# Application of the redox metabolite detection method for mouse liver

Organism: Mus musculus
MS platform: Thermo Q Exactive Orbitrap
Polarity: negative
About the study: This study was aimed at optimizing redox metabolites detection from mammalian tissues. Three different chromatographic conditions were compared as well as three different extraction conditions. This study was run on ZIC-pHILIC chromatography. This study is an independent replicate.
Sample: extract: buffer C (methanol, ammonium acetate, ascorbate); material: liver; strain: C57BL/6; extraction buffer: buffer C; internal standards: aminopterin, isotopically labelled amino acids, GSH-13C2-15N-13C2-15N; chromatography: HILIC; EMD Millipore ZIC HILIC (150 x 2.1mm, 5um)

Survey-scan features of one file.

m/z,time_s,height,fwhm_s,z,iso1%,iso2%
489.323,137,4.8e4,12,1,40,-
249.070,137,4.7e4,12,-,-,-
288.620,137,4.2e4,18,2,36,-
256.155,137,3.6e4,12,-,-,-
211.134,137,3.5e4,16,-,-,-
343.192,137,3.2e4,9,-,-,-
292.192,137,3.1e4,12,-,-,-
100.040,137,3.0e4,25,-,-,-
123.902,137,2.6e4,10,-,-,-
295.156,137,2.6e4,7,-,-,-
94.993,137,2.4e4,12,-,-,-
298.979,137,2.3e4,6,-,-,-
517.281,138,8.1e4,9,1,21,-
320.151,138,5.4e4,7,1,31,-
209.055,139,6.4e4,9,-,-,-
536.266,139,5.3e4,9,1,30,-
105.989,139,4.8e4,84,-,-,-
107.036,139,4.3e4,108,-,-,-
225.008,139,3.9e4,3,-,-,-
175.025,139,3.8e4,13,-,-,-
130.931,139,3.7e4,27,-,-,-
199.134,139,3.3e4,10,-,-,-
742.542,139,2.5e4,6,-,-,-
191.108,139,2.5e4,12,-,-,-
141.019,139,2.2e4,6,-,-,-
159.103,140,7.0e4,13,-,-,-
243.171,140,6.6e4,8,-,-,-
252.080,140,3.6e4,6,-,-,-
228.161,140,3.2e4,7,-,-,-
238.128,140,3.2e4,33,-,-,-
283.191,140,2.8e4,7,-,-,-
109.041,140,2.7e4,6,-,-,-
413.131,140,2.4e4,4,-,-,-
473.328,141,9.1e4,16,1,35,-
268.155,142,5.0e4,6,-,-,-
411.133,142,4.7e4,9,-,-,-
795.563,142,4.5e4,16,-,-,-
182.989,142,3.4e4,52,-,-,-
91.040,142,3.2e4,18,-,-,-
213.113,142,3.1e4,9,-,-,-
349.239,142,3.0e4,11,-,-,-
153.992,142,2.9e4,12,-,-,-
116.934,142,2.7e4,24,-,-,-
239.129,142,2.2e4,12,-,-,-
257.176,143,1.2e5,7,-,-,-
145.077,143,2.1e5,9,-,-,-
216.124,143,7.5e4,7,-,-,-
383.084,143,3.8e4,4,-,-,-
267.144,143,2.5e4,15,-,-,-
503.301,143,2.5e4,9,-,-,-
379.059,143,2.3e4,6,-,-,-
391.604,144,1.1e5,6,2,25,-
278.107,144,5.7e4,5,-,-,-
228.124,144,5.7e4,7,-,-,-
142.070,144,5.6e4,6,-,-,-
162.023,144,3.9e4,7,-,-,-
360.240,144,3.1e4,7,-,-,-
221.182,144,2.4e4,4,-,-,-
379.643,144,2.2e4,3,-,-,-
251.086,146,1.2e5,6,1,20,-
227.165,146,3.9e4,7,-,-,-
378.242,146,3.6e4,9,-,-,-
333.032,146,3.5e4,6,-,-,-
405.265,146,3.1e4,12,-,-,-
365.234,146,1.6e5,7,1,27,-
182.046,146,1.5e5,6,-,-,-
178.966,146,1.1e5,6,-,-,-
315.023,146,8.9e4,6,-,-,-
501.665,146,8.0e4,6,2,31,-
234.697,146,7.1e4,6,-,-,-
530.279,146,6.5e4,7,1,23,-
264.636,146,5.6e4,8,-,-,-
179.065,146,5.2e4,12,-,-,-
322.778,146,5.1e4,5,-,-,-
525.665,146,4.9e4,6,2,63,-
242.140,146,4.1e4,6,-,-,-
169.992,146,3.7e4,88,-,-,-
348.227,146,3.4e4,6,-,-,-
263.140,146,3.3e4,7,-,-,-
155.071,146,3.3e4,43,-,-,-
345.171,146,3.2e4,4,-,-,-
382.551,146,3.1e4,7,-,-,-
250.157,146,2.8e4,3,-,-,-
163.077,146,2.7e4,9,-,-,-
465.305,146,2.6e4,6,-,-,-
399.086,147,2.1e5,4,1,15,32
229.156,147,1.2e5,6,-,-,-
344.537,147,6.7e4,4,2,25,-
329.668,147,5.4e4,6,2,52,-
513.161,147,2.5e4,6,-,-,-
436.078,147,2.3e4,4,-,-,-
407.281,147,1.7e5,6,1,28,-
297.111,147,1.6e5,3,-,-,-
149.061,147,1.5e5,6,-,-,-
514.673,147,1.3e5,9,2,49,-
193.035,147,1.2e5,6,-,-,-
170.082,147,1.2e5,6,-,-,-
264.043,147,1.0e5,7,-,-,-
384.596,147,8.5e4,3,2,45,-
500.657,147,7.9e4,6,2,44,-
